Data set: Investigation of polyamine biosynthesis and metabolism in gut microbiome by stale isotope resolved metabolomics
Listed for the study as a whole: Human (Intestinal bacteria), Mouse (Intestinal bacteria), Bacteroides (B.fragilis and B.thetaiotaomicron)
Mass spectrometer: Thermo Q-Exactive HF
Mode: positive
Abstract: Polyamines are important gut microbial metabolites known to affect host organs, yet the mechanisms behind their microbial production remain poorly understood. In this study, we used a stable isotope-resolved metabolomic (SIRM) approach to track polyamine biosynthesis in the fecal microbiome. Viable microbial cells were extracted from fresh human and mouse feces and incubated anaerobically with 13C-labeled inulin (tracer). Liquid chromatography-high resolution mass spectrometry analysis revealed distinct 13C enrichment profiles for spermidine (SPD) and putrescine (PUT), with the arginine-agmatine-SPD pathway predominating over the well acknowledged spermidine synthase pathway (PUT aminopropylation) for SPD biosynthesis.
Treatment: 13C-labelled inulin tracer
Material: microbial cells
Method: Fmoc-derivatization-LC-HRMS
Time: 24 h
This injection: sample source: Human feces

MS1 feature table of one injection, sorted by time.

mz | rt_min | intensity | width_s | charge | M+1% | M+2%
250.128 | 1.16 | 1.6e6 | 4 | 1 | 10 | -
243.183 | 1.16 | 1.0e6 | 5 | - | - | -
81.071 | 1.17 | 2.1e6 | 2 | - | - | -
80.050 | 1.17 | 1.4e6 | 5 | - | - | -
85.065 | 1.17 | 9.9e5 | 21 | - | - | -
109.101 | 1.18 | 6.7e5 | 23 | - | - | -
277.127 | 1.18 | 2.3e6 | 4 | 1 | 15 | -
81.070 | 1.18 | 2.3e6 | 8 | - | - | -
149.045 | 1.18 | 5.9e5 | 4 | - | - | -
136.021 | 1.19 | 2.0e6 | 4 | - | - | -
130.123 | 1.19 | 7.2e5 | 3 | 1 | 10 | -
302.196 | 1.19 | 7.1e5 | 4 | 1 | 21 | -
238.118 | 1.19 | 6.1e5 | 10 | 1 | 16 | -
114.092 | 1.21 | 2.4e6 | 5 | - | - | -
104.071 | 1.21 | 1.9e6 | 2 | - | - | -
301.058 | 1.22 | 6.7e5 | 358 | - | - | -
100.040 | 1.23 | 2.6e6 | 2 | - | - | -
81.070 | 1.23 | 2.2e6 | 3 | - | - | -
104.071 | 1.23 | 2.1e6 | 2 | - | - | -
91.039 | 1.23 | 1.9e6 | 29 | - | - | -
101.096 | 1.23 | 1.6e6 | 22 | - | - | -
128.951 | 1.23 | 1.2e6 | 11 | - | - | -
121.101 | 1.23 | 1.0e6 | 32 | - | - | -
130.008 | 1.23 | 8.8e5 | 9 | - | - | -
115.050 | 1.23 | 1.7e6 | 5 | - | - | -
130.966 | 1.24 | 7.5e5 | 10 | - | - | -
100.040 | 1.24 | 2.9e6 | 4 | 1 | 5 | -
114.092 | 1.24 | 2.3e6 | 2 | - | - | -
136.021 | 1.24 | 2.2e6 | 7 | - | - | -
132.065 | 1.24 | 1.7e6 | 5 | 1 | 6 | -
80.050 | 1.24 | 1.5e6 | 3 | - | - | -
245.095 | 1.24 | 1.4e6 | 10 | 1 | 11 | 6
102.128 | 1.24 | 1.0e6 | 4 | - | - | -
130.123 | 1.24 | 7.0e5 | 3 | - | - | -
143.039 | 1.24 | 5.6e5 | 12 | - | - | -
181.097 | 1.25 | 6.2e5 | 7 | 1 | 11 | -
113.964 | 1.25 | 5.9e5 | 85 | - | - | -
135.117 | 1.26 | 1.4e6 | 2 | - | - | -
114.092 | 1.26 | 2.3e6 | 2 | - | - | -
128.951 | 1.26 | 1.2e6 | 3 | - | - | -
130.008 | 1.26 | 9.0e5 | 8 | - | - | -
116.017 | 1.26 | 6.2e5 | 8 | - | - | -
104.071 | 1.27 | 1.5e6 | 2 | 1 | 7 | -
149.045 | 1.27 | 6.5e5 | 5 | - | - | -
123.117 | 1.27 | 5.2e5 | 167 | - | - | -
187.144 | 1.28 | 1.2e6 | 5 | 1 | 11 | -
130.123 | 1.28 | 6.3e5 | 3 | - | - | -
80.050 | 1.29 | 1.3e6 | 2 | - | - | -
81.070 | 1.30 | 2.3e6 | 4 | - | - | -
137.060 | 1.30 | 5.6e5 | 29 | - | - | -
80.050 | 1.31 | 1.2e6 | 1 | - | - | -
102.128 | 1.31 | 1.1e6 | 5 | - | - | -
113.096 | 1.31 | 5.6e5 | 35 | 1 | 10 | -
116.053 | 1.32 | 2.1e6 | 69 | - | - | -
279.134 | 1.32 | 2.0e6 | 7 | 1 | 15 | -
130.966 | 1.32 | 8.9e5 | 9 | - | - | -
157.097 | 1.32 | 6.4e5 | 5 | - | - | -
143.107 | 1.34 | 5.3e5 | 31 | - | - | -
281.149 | 1.35 | 1.3e6 | 5 | 1 | 18 | -
215.175 | 1.35 | 1.2e6 | 5 | 1 | 13 | -
102.092 | 1.35 | 7.8e5 | 33 | - | - | -
115.039 | 1.35 | 1.3e6 | 6 | - | - | -
80.050 | 1.35 | 1.3e6 | 2 | - | - | -
116.034 | 1.35 | 9.8e5 | 12 | - | - | -
88.076 | 1.35 | 8.3e5 | 19 | - | - | -
130.123 | 1.35 | 6.8e5 | 5 | - | - | -
131.049 | 1.35 | 4.8e5 | 5 | - | - | -
101.096 | 1.36 | 1.6e6 | 16 | - | - | -
149.060 | 1.36 | 4.9e5 | 7 | 1 | 13 | -
136.021 | 1.37 | 2.1e6 | 5 | - | - | -
214.032 | 1.37 | 6.9e5 | 5 | 1 | 8 | -
243.183 | 1.38 | 1.6e6 | 5 | 2 | 25 | -
294.083 | 1.38 | 8.6e5 | 6 | 1 | 18 | -
81.070 | 1.38 | 2.3e6 | 5 | - | - | -
128.951 | 1.38 | 1.2e6 | 2 | - | - | -
130.008 | 1.38 | 9.2e5 | 2 | - | - | -
129.127 | 1.39 | 9.5e5 | 50 | - | - | -
83.086 | 1.39 | 7.8e5 | 7 | - | - | -
217.104 | 1.39 | 6.0e5 | 5 | 1 | 9 | -
135.117 | 1.40 | 1.4e6 | 5 | - | - | -
127.112 | 1.40 | 8.9e5 | 52 | - | - | -
186.185 | 1.40 | 5.1e5 | 6 | 1 | 15 | -
87.081 | 1.40 | 9.1e5 | 54 | - | - | -
251.150 | 1.41 | 1.5e6 | 5 | 1 | 14 | -
195.123 | 1.41 | 6.5e5 | 6 | - | - | -
80.050 | 1.42 | 1.4e6 | 7 | - | - | -
128.951 | 1.42 | 1.2e6 | 1 | - | - | -
102.128 | 1.42 | 1.1e6 | 8 | - | - | -
120.024 | 1.42 | 9.6e5 | 26 | - | - | -
219.134 | 1.42 | 6.2e5 | 5 | 1 | 13 | -
88.113 | 1.42 | 5.4e5 | 84 | - | - | -
227.102 | 1.42 | 2.0e6 | 7 | 1 | 12 | 23
136.021 | 1.42 | 2.0e6 | 9 | - | - | -
209.092 | 1.42 | 1.2e6 | 5 | 1 | 11 | -
130.966 | 1.42 | 7.0e5 | 3 | - | - | -
130.123 | 1.42 | 6.8e5 | 2 | 1 | 11 | -
249.084 | 1.42 | 5.6e5 | 6 | - | - | -
130.050 | 1.43 | 1.1e6 | 2 | - | - | -
128.951 | 1.43 | 1.2e6 | 2 | - | - | -
121.101 | 1.44 | 9.1e5 | 5 | - | - | -
130.008 | 1.44 | 8.6e5 | 4 | - | - | -
149.977 | 1.44 | 6.7e5 | 48 | - | - | -
149.045 | 1.44 | 6.6e5 | 8 | - | - | -
112.076 | 1.44 | 1.2e6 | 6 | - | - | -
149.045 | 1.46 | 6.3e5 | 4 | - | - | -
270.192 | 1.46 | 5.2e5 | 7 | 1 | 9 | -
130.123 | 1.47 | 6.5e5 | 3 | - | - | -
130.966 | 1.47 | 6.2e5 | 1 | - | - | -
123.044 | 1.47 | 4.9e5 | 22 | - | - | -
130.050 | 1.47 | 3.0e6 | 5 | 1 | 5 | -
170.042 | 1.48 | 2.0e6 | 6 | 1 | 7 | -
88.040 | 1.48 | 6.9e5 | 6 | - | - | -
114.092 | 1.49 | 2.6e6 | 43 | - | - | -
80.050 | 1.49 | 1.2e6 | 5 | - | - | -
148.060 | 1.50 | 6.2e5 | 7 | - | - | -
88.076 | 1.50 | 6.0e5 | 19 | - | - | -
220.118 | 1.50 | 2.1e6 | 6 | 1 | 13 | 13
130.966 | 1.50 | 7.0e5 | 2 | - | - | -
91.039 | 1.51 | 2.0e6 | 11 | - | - | -
232.173 | 1.51 | 1.1e6 | 6 | 1 | 10 | -
101.079 | 1.51 | 6.0e5 | 6 | - | - | -
130.065 | 1.52 | 7.8e5 | 6 | 1 | 13 | -
128.951 | 1.52 | 1.7e6 | 6 | - | - | -
158.961 | 1.52 | 1.6e6 | 135 | - | - | -
135.117 | 1.52 | 1.4e6 | 2 | - | - | -
121.101 | 1.52 | 9.8e5 | 2 | - | - | -
203.139 | 1.52 | 9.5e5 | 6 | 1 | 10 | -
221.169 | 1.52 | 4.8e5 | 6 | 2 | 28 | -
81.070 | 1.53 | 2.3e6 | 7 | - | - | -
79.055 | 1.53 | 2.0e6 | 11 | - | - | -
130.123 | 1.54 | 6.1e5 | 4 | - | - | -
115.039 | 1.54 | 4.7e5 | 4 | - | - | -
199.987 | 1.54 | 5.2e5 | 6 | - | - | -
102.128 | 1.55 | 1.1e6 | 3 | - | - | -
128.143 | 1.55 | 6.6e5 | 6 | 1 | 14 | -
81.070 | 1.55 | 2.1e6 | 1 | - | - | -
109.101 | 1.55 | 6.3e5 | 40 | - | - | -
130.008 | 1.56 | 8.6e5 | 3 | - | - | -
258.170 | 1.56 | 6.7e5 | 5 | 1 | 13 | -
115.039 | 1.56 | 5.5e5 | 6 | - | - | -
81.070 | 1.57 | 2.3e6 | 3 | - | - | -
135.117 | 1.57 | 1.3e6 | 3 | - | - | -
121.101 | 1.57 | 9.3e5 | 5 | - | - | -
225.043 | 1.57 | 6.4e5 | 294 | - | - | -
128.951 | 1.58 | 1.2e6 | 9 | - | - | -
149.045 | 1.58 | 6.2e5 | 3 | - | - | -
91.039 | 1.59 | 1.8e6 | 1 | - | - | -
130.123 | 1.59 | 6.3e5 | 2 | - | - | -
101.096 | 1.59 | 1.5e6 | 3 | - | - | -
130.008 | 1.59 | 9.0e5 | 3 | - | - | -
102.128 | 1.60 | 1.1e6 | 2 | - | - | -
81.070 | 1.61 | 2.2e6 | 2 | - | - | -
149.045 | 1.61 | 5.8e5 | 5 | - | - | -
79.055 | 1.62 | 2.0e6 | 5 | - | - | -
91.039 | 1.62 | 1.8e6 | 2 | - | - | -
139.112 | 1.62 | 1.5e6 | 35 | - | - | -
135.117 | 1.62 | 1.3e6 | 4 | - | - | -
83.086 | 1.62 | 7.4e5 | 17 | - | - | -
80.050 | 1.62 | 1.3e6 | 12 | - | - | -
81.070 | 1.63 | 2.2e6 | 1 | - | - | -
285.069 | 1.63 | 6.3e5 | 7 | 1 | 12 | -
130.008 | 1.63 | 8.4e5 | 2 | - | - | -
136.022 | 1.64 | 1.7e6 | 2 | - | - | -
102.092 | 1.66 | 7.6e5 | 34 | - | - | -
241.079 | 1.66 | 7.3e5 | 7 | 1 | 10 | -
163.071 | 1.66 | 5.0e5 | 7 | - | - | -
102.128 | 1.67 | 1.2e6 | 3 | - | - | -
137.060 | 1.68 | 6.3e5 | 41 | - | - | -
136.021 | 1.68 | 2.0e6 | 5 | - | - | -
120.024 | 1.68 | 1.1e6 | 8 | - | - | -
143.039 | 1.69 | 5.4e5 | 45 | - | - | -
130.123 | 1.71 | 5.4e5 | 2 | - | - | -
130.008 | 1.72 | 9.8e5 | 3 | - | - | -
171.095 | 1.72 | 4.9e5 | 7 | 1 | 11 | -
79.055 | 1.74 | 2.0e6 | 12 | - | - | -
91.039 | 1.74 | 2.0e6 | 3 | - | - | -
135.117 | 1.74 | 1.5e6 | 10 | - | - | -
121.101 | 1.74 | 9.7e5 | 6 | - | - | -
143.143 | 1.74 | 9.1e5 | 73 | - | - | -
97.102 | 1.74 | 7.2e5 | 76 | - | - | -
106.992 | 1.74 | 6.1e5 | 45 | - | - | -
231.170 | 1.74 | 2.3e6 | 7 | - | - | -
100.084 | 1.75 | 5.2e5 | 20 | - | - | -
101.096 | 1.75 | 1.7e6 | 9 | - | - | -
201.123 | 1.75 | 1.6e6 | 7 | - | - | -
129.127 | 1.75 | 9.5e5 | 27 | - | - | -
149.045 | 1.75 | 6.2e5 | 8 | - | - | -
81.070 | 1.76 | 2.4e6 | 1 | - | - | -
81.070 | 1.78 | 2.2e6 | 2 | - | - | -
130.123 | 1.78 | 5.5e5 | 3 | - | - | -
91.039 | 1.79 | 2.0e6 | 2 | - | - | -
136.021 | 1.80 | 1.9e6 | 2 | - | - | -
229.118 | 1.80 | 5.2e5 | 7 | - | - | -
211.107 | 1.80 | 1.7e6 | 10 | 1 | 11 | -
250.116 | 1.80 | 5.7e5 | 10 | - | - | -
130.123 | 1.80 | 5.3e5 | 2 | - | - | -
81.070 | 1.82 | 2.3e6 | 3 | - | - | -
195.113 | 1.82 | 8.7e5 | 7 | 1 | 13 | -
87.081 | 1.82 | 8.0e5 | 4 | - | - | -
228.134 | 1.83 | 1.6e6 | 11 | - | - | -
130.966 | 1.83 | 6.8e5 | 14 | - | - | -
284.206 | 1.83 | 5.2e5 | 8 | - | - | -
115.112 | 1.84 | 1.2e6 | 57 | - | - | -
128.951 | 1.84 | 1.2e6 | 5 | - | - | -
83.086 | 1.84 | 8.8e5 | 31 | - | - | -
108.053 | 1.84 | 1.0e6 | 36 | - | - | -
239.148 | 1.85 | 1.3e6 | 7 | 1 | 11 | -
113.096 | 1.85 | 5.3e5 | 17 | - | - | -
149.045 | 1.86 | 6.0e5 | 4 | - | - | -
102.128 | 1.87 | 1.1e6 | 11 | - | - | -
120.024 | 1.87 | 1.1e6 | 2 | - | - | -
80.050 | 1.88 | 1.2e6 | 10 | - | - | -
215.139 | 1.88 | 1.0e6 | 7 | 1 | 11 | -
130.008 | 1.88 | 9.8e5 | 6 | - | - | -
135.117 | 1.89 | 1.4e6 | 3 | - | - | -
121.101 | 1.89 | 8.6e5 | 5 | - | - | -
106.992 | 1.91 | 6.4e5 | 2 | - | - | -
130.123 | 1.91 | 5.5e5 | 1 | - | - | -
128.951 | 1.92 | 1.1e6 | 3 | - | - | -
149.045 | 1.92 | 6.3e5 | 3 | - | - | -
81.070 | 1.92 | 2.3e6 | 5 | - | - | -
136.021 | 1.92 | 2.0e6 | 7 | - | - | -
102.128 | 1.92 | 1.1e6 | 2 | - | - | -
171.113 | 1.92 | 7.1e5 | 7 | - | - | -
130.008 | 1.93 | 9.7e5 | 2 | - | - | -
87.081 | 1.93 | 8.1e5 | 10 | - | - | -
128.951 | 1.94 | 1.2e6 | 2 | - | - | -
79.055 | 1.95 | 2.0e6 | 11 | - | - | -
135.117 | 1.95 | 1.3e6 | 1 | - | - | -
121.101 | 1.95 | 9.7e5 | 8 | - | - | -
85.065 | 1.95 | 9.6e5 | 48 | - | - | -
130.123 | 1.95 | 6.1e5 | 5 | - | - | -
81.070 | 1.96 | 2.5e6 | 5 | - | - | -
130.008 | 1.96 | 1.1e6 | 2 | - | - | -
225.060 | 1.96 | 6.4e5 | 280 | - | - | -
88.076 | 1.96 | 5.1e5 | 23 | - | - | -
91.039 | 1.96 | 1.9e6 | 11 | - | - | -
135.117 | 1.97 | 1.4e6 | 3 | - | - | -
300.060 | 1.97 | 8.8e5 | 403 | - | - | -
149.045 | 1.97 | 6.1e5 | 4 | - | - | -
128.951 | 1.98 | 1.2e6 | 5 | - | - | -
80.050 | 1.98 | 1.2e6 | 6 | - | - | -
120.024 | 1.98 | 1.1e6 | 17 | - | - | -
102.013 | 1.99 | 4.9e5 | 67 | - | - | -
135.117 | 2.02 | 1.3e6 | 4 | - | - | -
130.008 | 2.02 | 9.1e5 | 3 | - | - | -
115.039 | 2.03 | 2.0e6 | 3 | - | - | -
102.128 | 2.03 | 1.2e6 | 4 | - | - | -
149.045 | 2.03 | 6.2e5 | 1 | - | - | -
115.039 | 2.04 | 1.8e6 | 2 | - | - | -
188.070 | 2.05 | 2.0e6 | 7 | - | - | -
128.951 | 2.05 | 1.1e6 | 1 | - | - | -
205.097 | 2.05 | 1.1e6 | 8 | 1 | 14 | -
102.128 | 2.06 | 1.1e6 | 2 | - | - | -
137.060 | 2.07 | 5.6e5 | 4 | - | - | -
81.070 | 2.07 | 2.3e6 | 4 | - | - | -
108.053 | 2.07 | 1.0e6 | 2 | - | - | -
121.101 | 2.07 | 9.2e5 | 5 | - | - | -
114.092 | 2.08 | 2.5e6 | 1 | - | - | -
135.117 | 2.08 | 1.5e6 | 3 | - | - | -
127.112 | 2.08 | 7.2e5 | 19 | - | - | -
130.123 | 2.08 | 5.5e5 | 7 | - | - | -
244.025 | 2.10 | 5.8e5 | 7 | 1 | 8 | -
114.092 | 2.11 | 2.4e6 | 2 | - | - | -
102.128 | 2.11 | 1.1e6 | 6 | - | - | -
101.096 | 2.12 | 1.6e6 | 11 | - | - | -
80.050 | 2.12 | 1.2e6 | 5 | - | - | -
137.060 | 2.12 | 4.9e5 | 1 | - | - | -
81.070 | 2.12 | 2.4e6 | 1 | - | - | -
85.065 | 2.12 | 9.8e5 | 23 | - | - | -
121.101 | 2.12 | 8.9e5 | 2 | - | - | -
135.117 | 2.13 | 1.4e6 | 1 | - | - | -
91.039 | 2.14 | 1.9e6 | 11 | - | - | -
149.045 | 2.14 | 6.6e5 | 8 | - | - | -
106.992 | 2.14 | 5.8e5 | 8 | - | - | -
137.060 | 2.14 | 5.6e5 | 2 | - | - | -
136.021 | 2.14 | 1.9e6 | 3 | - | - | -
231.170 | 2.14 | 1.7e6 | 7 | - | - | -
130.123 | 2.14 | 5.4e5 | 3 | - | - | -
87.081 | 2.15 | 8.6e5 | 11 | - | - | -
136.021 | 2.17 | 1.9e6 | 2 | - | - | -
229.118 | 2.18 | 2.4e6 | 8 | 1 | 13 | -
80.050 | 2.18 | 1.2e6 | 2 | - | - | -
130.123 | 2.18 | 5.5e5 | 4 | - | - | -
128.951 | 2.18 | 1.5e6 | 8 | 1 | 3 | -
130.008 | 2.18 | 9.4e5 | 4 | - | - | -
121.101 | 2.18 | 8.4e5 | 2 | - | - | -
130.966 | 2.18 | 7.7e5 | 24 | - | - | -
120.024 | 2.19 | 9.2e5 | 2 | - | - | -
102.092 | 2.20 | 7.1e5 | 12 | - | - | -
139.112 | 2.20 | 1.5e6 | 3 | - | - | -
129.127 | 2.20 | 8.3e5 | 5 | - | - | -
87.081 | 2.20 | 8.3e5 | 6 | - | - | -
81.070 | 2.21 | 2.3e6 | 4 | - | - | -
101.096 | 2.21 | 1.5e6 | 2 | - | - | -
171.113 | 2.21 | 4.8e5 | 8 | 1 | 12 | -
88.076 | 2.22 | 4.8e5 | 2 | - | - | -
121.101 | 2.22 | 8.0e5 | 1 | - | - | -
149.045 | 2.23 | 6.0e5 | 2 | - | - | -
97.065 | 2.23 | 5.1e5 | 21 | - | - | -
102.128 | 2.24 | 1.2e6 | 3 | - | - | -
136.021 | 2.24 | 1.9e6 | 6 | - | - | -
120.024 | 2.24 | 1.0e6 | 3 | - | - | -
228.134 | 2.24 | 8.5e5 | 8 | 1 | 13 | -
143.039 | 2.24 | 6.0e5 | 25 | - | - | -
130.123 | 2.25 | 5.9e5 | 3 | - | - | -
125.096 | 2.25 | 4.8e5 | 168 | - | - | -
80.050 | 2.26 | 1.2e6 | 4 | - | - | -
102.128 | 2.26 | 1.1e6 | 2 | - | - | -
116.034 | 2.26 | 7.5e5 | 22 | - | - | -
211.107 | 2.26 | 6.6e5 | 9 | - | - | -
88.076 | 2.26 | 4.8e5 | 5 | - | - | -
143.107 | 2.26 | 7.0e5 | 83 | - | - | -
81.070 | 2.27 | 2.2e6 | 3 | - | - | -
114.092 | 2.27 | 2.5e6 | 16 | - | - | -
109.101 | 2.27 | 5.8e5 | 14 | - | - | -
81.070 | 2.28 | 2.2e6 | 2 | - | - | -
128.951 | 2.28 | 1.1e6 | 2 | - | - | -
130.008 | 2.28 | 1.1e6 | 2 | - | - | -
149.045 | 2.28 | 6.4e5 | 5 | - | - | -
135.117 | 2.29 | 1.4e6 | 11 | - | - | -
80.050 | 2.29 | 1.1e6 | 1 | - | - | -
97.102 | 2.29 | 7.2e5 | 29 | - | - | -
295.165 | 2.30 | 8.6e5 | 7 | - | - | -
102.013 | 2.30 | 5.2e5 | 218 | - | - | -
123.044 | 2.31 | 5.0e5 | 52 | - | - | -
143.143 | 2.32 | 8.5e5 | 11 | - | - | -
91.039 | 2.33 | 2.0e6 | 14 | - | - | -
101.096 | 2.33 | 1.7e6 | 7 | - | - | -
81.070 | 2.34 | 2.3e6 | 2 | - | - | -
135.117 | 2.34 | 1.5e6 | 7 | - | - | -
83.086 | 2.34 | 8.6e5 | 19 | - | - | -
130.008 | 2.34 | 1.0e6 | 5 | - | - | -
128.951 | 2.35 | 1.1e6 | 4 | - | - | -
242.150 | 2.35 | 2.0e6 | 9 | 1 | 12 | -
225.123 | 2.35 | 1.4e6 | 8 | 1 | 14 | -
87.081 | 2.36 | 8.5e5 | 5 | - | - | -
149.045 | 2.36 | 5.8e5 | 2 | - | - | -
81.070 | 2.36 | 2.4e6 | 3 | - | - | -
102.128 | 2.37 | 1.0e6 | 2 | - | - | -
88.076 | 2.37 | 4.7e5 | 5 | - | - | -
136.021 | 2.38 | 1.9e6 | 1 | - | - | -
128.951 | 2.38 | 1.1e6 | 3 | - | - | -
137.132 | 2.38 | 1.0e6 | 169 | - | - | -
149.045 | 2.38 | 6.0e5 | 1 | - | - | -
201.123 | 2.39 | 1.2e6 | 8 | - | - | -
80.050 | 2.39 | 1.1e6 | 2 | - | - | -
102.128 | 2.40 | 1.1e6 | 1 | - | - | -
102.128 | 2.42 | 1.3e6 | 3 | - | - | -
114.092 | 2.42 | 2.5e6 | 5 | - | - | -
136.021 | 2.42 | 1.8e6 | 4 | - | - | -
276.134 | 2.42 | 1.7e6 | 8 | - | - | -
130.966 | 2.42 | 6.5e5 | 5 | - | - | -
79.055 | 2.43 | 2.1e6 | 33 | - | - | -
259.107 | 2.43 | 8.2e5 | 8 | 1 | 16 | -
149.045 | 2.43 | 6.5e5 | 7 | - | - | -
115.039 | 2.43 | 5.7e5 | 2 | - | - | -
88.076 | 2.43 | 5.0e5 | 9 | - | - | -
102.092 | 2.44 | 8.1e5 | 26 | - | - | -
130.123 | 2.44 | 5.0e5 | 4 | - | - | -
135.117 | 2.44 | 1.4e6 | 2 | - | - | -
115.112 | 2.44 | 1.2e6 | 26 | - | - | -
101.096 | 2.45 | 1.7e6 | 10 | - | - | -
121.101 | 2.45 | 8.8e5 | 3 | - | - | -
106.992 | 2.45 | 6.1e5 | 24 | - | - | -
81.070 | 2.46 | 2.4e6 | 6 | - | - | -
91.039 | 2.46 | 1.9e6 | 7 | - | - | -
130.966 | 2.46 | 6.4e5 | 2 | - | - | -
130.008 | 2.46 | 9.5e5 | 5 | - | - | -
135.117 | 2.47 | 1.4e6 | 2 | - | - | -
87.081 | 2.48 | 8.9e5 | 10 | - | - | -
136.021 | 2.49 | 1.8e6 | 4 | - | - | -
113.096 | 2.49 | 5.5e5 | 24 | - | - | -
87.081 | 2.50 | 8.7e5 | 2 | - | - | -
299.079 | 2.50 | 6.6e5 | 253 | - | - | -
128.951 | 2.50 | 1.8e6 | 7 | - | - | -
80.050 | 2.50 | 1.1e6 | 5 | - | - | -
130.966 | 2.51 | 1.1e6 | 3 | - | - | -
127.112 | 2.51 | 8.1e5 | 23 | - | - | -
149.045 | 2.51 | 6.3e5 | 1 | - | - | -
97.065 | 2.51 | 5.0e5 | 38 | - | - | -
129.127 | 2.52 | 9.3e5 | 20 | - | - | -
143.143 | 2.52 | 9.1e5 | 19 | - | - | -
102.128 | 2.52 | 1.2e6 | 4 | - | - | -
296.131 | 2.52 | 1.2e6 | 7 | 1 | 20 | 4
85.065 | 2.52 | 1.1e6 | 148 | - | - | -
159.065 | 2.52 | 1.1e6 | 289 | 1 | 10 | -
137.060 | 2.52 | 6.1e5 | 67 | - | - | -
251.123 | 2.53 | 1.0e6 | 9 | - | - | -
283.105 | 2.54 | 5.9e5 | 8 | 1 | 17 | -
81.070 | 2.55 | 2.3e6 | 2 | - | - | -
136.021 | 2.55 | 1.8e6 | 10 | - | - | -
135.117 | 2.55 | 1.5e6 | 5 | - | - | -
111.117 | 2.55 | 6.1e5 | 58 | - | - | -
91.039 | 2.56 | 1.9e6 | 3 | - | - | -
128.951 | 2.56 | 1.1e6 | 3 | - | - | -
121.101 | 2.56 | 9.5e5 | 8 | - | - | -
83.086 | 2.56 | 8.2e5 | 10 | - | - | -
228.047 | 2.56 | 1.3e6 | 8 | - | - | -
206.066 | 2.56 | 9.0e5 | 10 | - | - | -
